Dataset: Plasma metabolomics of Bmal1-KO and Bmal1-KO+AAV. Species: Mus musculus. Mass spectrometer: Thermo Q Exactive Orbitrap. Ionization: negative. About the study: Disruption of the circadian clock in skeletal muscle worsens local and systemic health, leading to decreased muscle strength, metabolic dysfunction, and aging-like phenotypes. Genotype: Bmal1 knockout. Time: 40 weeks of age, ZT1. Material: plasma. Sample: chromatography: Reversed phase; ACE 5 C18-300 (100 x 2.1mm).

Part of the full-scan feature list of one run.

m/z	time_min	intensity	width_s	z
174.056	10.05	1.5e5	3	1
736.388	10.05	3.0e5	2	2
433.113	10.05	1.8e5	5	1
244.995	10.05	8.1e4	3	-
187.134	10.06	2.8e5	3	1
685.864	10.07	1.2e5	3	2
415.197	10.07	1.0e5	3	1
234.077	10.08	1.3e5	3	1
140.986	10.08	8.0e4	86	-
498.289	10.09	4.7e5	3	1
185.082	10.09	1.3e5	4	1
383.199	10.10	4.9e5	2	1
461.215	10.10	2.4e5	3	1
113.989	10.10	1.2e5	87	-
437.254	10.10	1.1e5	2	1
410.218	10.10	8.2e4	2	1
316.947	10.10	1.4e5	40	-
377.070	10.11	2.9e5	2	1
146.961	10.11	9.5e4	86	-
158.978	10.11	4.5e5	86	-
349.002	10.11	2.6e5	3	1
213.113	10.11	1.6e5	3	1
151.040	10.11	1.1e5	4	-
489.279	10.12	7.9e4	2	1
230.057	10.13	6.0e5	2	1
226.027	10.13	3.0e5	3	1
290.143	10.13	1.6e5	3	1
253.062	10.13	1.3e5	3	-
199.097	10.15	2.3e5	3	-
201.005	10.15	8.3e4	3	-
469.126	10.15	3.0e5	1	1
199.008	10.15	2.6e5	3	-
373.128	10.15	2.2e5	2	1
373.075	10.15	1.4e5	1	-
155.107	10.15	3.8e5	3	-
391.212	10.15	3.2e5	2	1
271.007	10.15	2.2e5	2	-
321.062	10.15	1.0e5	2	-
512.144	10.16	1.3e5	2	-
608.195	10.16	1.1e5	1	1
208.030	10.16	1.1e5	2	-
301.063	10.16	9.1e4	1	-
443.151	10.16	9.8e4	1	-
239.092	10.16	8.5e4	2	-
747.264	10.17	1.2e5	1	-
92.006	10.17	1.1e5	22	-
203.129	10.17	1.1e5	3	-
422.175	10.17	2.7e5	2	1
880.317	10.17	1.1e5	2	-
316.095	10.18	4.5e5	3	1
263.038	10.18	1.3e5	2	-
98.995	10.18	9.1e4	1	-
599.200	10.19	7.1e5	2	1
228.160	10.19	2.1e5	3	-
206.298	10.19	1.3e5	3	-
206.350	10.19	1.7e5	2	-
326.124	10.19	1.7e5	2	-
364.163	10.19	1.1e5	4	-
410.076	10.19	3.0e5	5	-
365.097	10.19	2.7e5	3	-
205.736	10.19	1.5e5	3	-
318.092	10.20	1.6e5	3	-
645.197	10.20	1.1e5	3	-
364.080	10.20	1.9e5	4	-
651.213	10.20	1.7e5	3	-
394.098	10.20	1.3e5	3	-
205.744	10.21	9.8e4	2	-
350.111	10.21	1.8e5	4	-
313.076	10.21	1.2e5	2	-
376.106	10.21	1.2e5	4	-
253.107	10.21	1.0e5	3	-
338.077	10.21	3.1e5	4	-
206.353	10.21	2.1e5	2	-
205.733	10.21	1.3e5	1	-
280.607	10.21	1.1e5	1	-
201.149	10.21	8.0e4	2	-
446.162	10.21	8.0e4	1	-
416.093	10.22	6.5e5	3	1
129.056	10.22	1.5e5	83	-
340.074	10.22	9.8e4	2	-
392.132	10.22	8.0e4	3	-
304.081	10.22	2.2e5	2	-
244.995	10.22	1.9e5	3	-
301.063	10.22	1.6e5	2	-
347.243	10.22	1.2e5	2	-
387.116	10.22	1.0e5	2	-
481.255	10.22	1.0e5	2	-
484.080	10.22	9.5e4	2	-
277.024	10.23	4.4e5	3	1
226.027	10.23	3.3e5	6	1
87.008	10.23	2.6e5	84	-
253.063	10.23	2.1e5	3	1
337.156	10.23	1.9e5	2	-
144.045	10.23	1.2e5	18	-
199.008	10.23	1.1e5	7	-
229.144	10.23	8.6e4	3	-
241.105	10.24	4.3e5	3	1
268.116	10.24	3.2e5	3	1
495.332	10.26	2.5e5	3	1
212.129	10.28	9.3e4	4	1
178.978	10.30	8.5e4	44	-
393.228	10.30	2.6e5	3	1
253.050	10.31	2.8e5	3	1
257.139	10.31	8.6e4	3	1
277.111	10.32	1.6e5	3	1
209.045	10.32	4.9e5	4	1
213.113	10.33	2.0e5	3	1
143.035	10.33	8.4e4	3	-
467.192	10.34	1.2e5	3	1
395.243	10.35	3.8e5	3	1
275.005	10.36	7.7e4	3	1
239.092	10.37	3.4e5	5	1
361.202	10.37	2.7e5	3	1
186.980	10.37	1.9e5	4	1
361.114	10.40	8.3e4	3	1
187.097	10.40	1.1e5	5	1
227.090	10.43	1.1e5	4	1
251.095	10.44	2.5e5	3	1
196.025	10.46	8.0e4	4	1
319.130	10.46	9.2e4	3	1
169.087	10.46	1.3e5	4	1
365.233	10.46	1.2e5	3	1
203.129	10.47	1.7e5	3	1
251.129	10.47	1.8e5	8	1
138.020	10.48	1.6e5	5	1
190.928	10.48	2.8e5	2	-
146.938	10.48	2.6e5	2	-
326.106	10.48	9.0e4	3	1
238.108	10.49	1.3e5	3	1
186.056	10.51	1.4e5	3	1
493.171	10.53	8.7e4	3	1
187.134	10.53	1.5e5	3	1
375.166	10.54	8.9e4	3	1
222.113	10.54	2.1e5	3	1
342.174	10.54	1.1e5	3	1
242.943	10.55	1.6e5	80	-
209.118	10.55	9.5e4	3	1
180.973	10.56	3.9e5	49	-
487.319	10.56	8.3e4	3	1
201.113	10.57	1.4e5	9	-
165.092	10.57	1.3e5	3	1
207.102	10.57	1.0e5	3	1
225.113	10.57	9.5e4	4	1
309.101	10.59	9.2e4	3	1
263.059	10.60	3.9e5	4	1
498.290	10.60	1.7e5	7	1
481.207	10.60	8.8e4	2	1
237.111	10.60	2.0e5	3	1
104.954	10.61	9.6e4	47	-
162.839	10.61	6.2e5	1	-
280.119	10.61	5.4e5	1	1
102.956	10.61	2.7e5	48	-
180.899	10.61	2.4e5	1	-
231.931	10.61	1.7e5	2	-
348.106	10.61	1.3e5	1	-
136.910	10.61	1.3e5	1	-
258.916	10.61	9.9e4	1	-
495.332	10.61	9.6e4	3	1
102.948	10.61	8.9e4	1	-
164.927	10.61	8.0e4	48	-
187.942	10.61	7.7e4	1	-
415.197	10.62	8.8e4	3	1
227.129	10.65	1.9e5	3	-
294.134	10.65	1.6e5	3	1
222.113	10.65	9.5e4	3	1
201.149	10.66	1.5e5	5	1
229.144	10.66	1.2e5	3	1
209.085	10.67	2.6e5	3	1
151.040	10.67	9.9e4	5	1
329.233	10.68	2.0e5	4	1
431.204	10.68	1.1e5	3	1
390.200	10.68	1.0e5	3	-
171.102	10.69	2.9e5	3	1
369.155	10.69	3.2e5	3	1
168.030	10.70	1.2e5	7	-
185.118	10.70	1.4e5	8	1
310.163	10.71	3.2e5	3	1
174.056	10.71	2.2e5	3	1
181.087	10.72	1.7e5	4	1
173.118	10.73	6.9e5	4	1
241.106	10.73	1.1e5	4	-
429.176	10.73	1.8e5	3	1
389.196	10.74	3.9e5	3	-
257.175	10.74	4.2e5	3	1
324.903	10.75	1.8e5	3	1
453.285	10.76	6.6e5	3	1
183.102	10.76	4.5e5	3	1
407.279	10.76	1.3e5	3	1
291.044	10.77	4.2e5	3	1
299.186	10.77	8.2e4	3	1
345.155	10.77	3.0e5	3	1
157.087	10.78	4.1e5	5	1
222.113	10.78	1.9e5	3	1
498.289	10.78	5.1e5	3	1
263.001	10.78	1.0e5	4	1
225.149	10.80	3.5e5	3	1
158.978	10.81	4.5e5	81	-
459.200	10.81	2.7e5	3	1
435.238	10.81	1.9e5	3	1
408.202	10.81	1.3e5	4	1
